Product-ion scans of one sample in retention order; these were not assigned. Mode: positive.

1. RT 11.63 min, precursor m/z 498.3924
70.065:28
97.076:4
104.071:5
115.087:100
498.389:45

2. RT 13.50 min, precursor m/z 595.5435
298.273:100
301.141:20
320.256:11

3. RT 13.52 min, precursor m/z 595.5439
261.125:3
298.274:100
301.141:21
320.256:11

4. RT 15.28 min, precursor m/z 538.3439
130.065:82
186.128:100
272.165:35

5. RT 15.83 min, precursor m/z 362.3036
84.081:28
97.101:5
129.102:33
362.303:100

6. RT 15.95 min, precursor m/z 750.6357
70.065:11
95.086:5
115.086:100
201.123:5
750.633:61

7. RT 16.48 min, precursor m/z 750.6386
70.065:11
115.086:100
201.123:5
750.633:59

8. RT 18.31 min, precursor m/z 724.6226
70.065:14
115.087:100
237.222:5
351.301:8
724.618:53

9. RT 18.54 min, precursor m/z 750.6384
70.065:12
115.086:100
359.305:3
377.315:8
750.633:56

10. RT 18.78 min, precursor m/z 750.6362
70.065:10
115.087:100
141.065:5
750.634:59

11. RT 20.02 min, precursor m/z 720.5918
70.066:14
95.086:6
115.087:100
141.066:4
720.588:47

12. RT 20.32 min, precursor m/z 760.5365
70.065:11
115.087:100
197.082:5
758.571:22
760.533:34

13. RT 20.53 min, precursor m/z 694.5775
70.065:15
95.085:4
115.087:100
551.503:6
694.575:36

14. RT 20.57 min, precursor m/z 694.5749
70.065:11
115.087:100
141.066:5
694.572:34

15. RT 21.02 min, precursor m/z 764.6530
70.065:11
115.087:100
141.067:5
764.650:61

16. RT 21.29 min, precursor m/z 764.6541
70.065:13
115.087:100
141.066:5
377.319:10
764.650:55

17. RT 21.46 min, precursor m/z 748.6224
115.087:100
141.068:6
746.572:15
748.617:44

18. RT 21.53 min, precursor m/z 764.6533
70.065:12
115.087:100
141.065:5
377.317:9
764.651:46

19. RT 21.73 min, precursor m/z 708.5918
115.087:100
141.066:4
337.287:6
708.590:47

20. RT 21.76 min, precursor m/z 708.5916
115.087:100
141.065:5
708.588:45

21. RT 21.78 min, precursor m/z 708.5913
70.065:15
115.086:100
337.284:4
708.588:49

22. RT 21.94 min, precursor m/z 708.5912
70.065:11
115.087:100
337.286:5
708.587:46

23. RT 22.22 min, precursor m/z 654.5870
70.065:26
115.086:100
159.077:5
654.583:28

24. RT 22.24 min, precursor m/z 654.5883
70.065:26
95.085:4
115.086:100
654.584:29

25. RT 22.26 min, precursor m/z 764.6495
70.065:9
115.087:100
141.066:4
764.650:51

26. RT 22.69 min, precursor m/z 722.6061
70.065:13
115.086:100
351.302:4
722.602:55

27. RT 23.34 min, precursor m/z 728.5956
81.070:3
196.097:100
197.099:12
685.433:18
728.593:17

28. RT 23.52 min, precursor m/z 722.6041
115.086:100
116.089:6
141.066:5
351.301:6
722.601:48

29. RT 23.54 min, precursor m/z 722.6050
70.065:14
115.086:100
116.089:5
351.301:6
722.603:61

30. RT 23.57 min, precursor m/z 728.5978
81.070:3
115.086:15
196.097:100
728.595:18

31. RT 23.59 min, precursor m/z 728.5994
81.070:3
115.087:22
181.074:3
196.097:100
728.597:16

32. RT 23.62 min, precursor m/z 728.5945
70.065:4
115.086:32
196.097:100
728.596:19

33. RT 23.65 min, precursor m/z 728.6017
70.065:4
95.086:4
115.086:30
196.097:100
728.594:19

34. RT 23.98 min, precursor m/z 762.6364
70.065:13
115.086:100
377.316:14
395.328:4
762.633:60

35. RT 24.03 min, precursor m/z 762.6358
70.065:10
115.086:100
141.065:5
377.316:12
762.635:54

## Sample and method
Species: Vibrio
Mass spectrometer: impact II
Study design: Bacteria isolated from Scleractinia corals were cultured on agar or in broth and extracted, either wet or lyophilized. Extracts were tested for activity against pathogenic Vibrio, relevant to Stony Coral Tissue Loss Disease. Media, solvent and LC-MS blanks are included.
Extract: Lyophilized
Medium: agar
Strain: Cn52-H1
Project: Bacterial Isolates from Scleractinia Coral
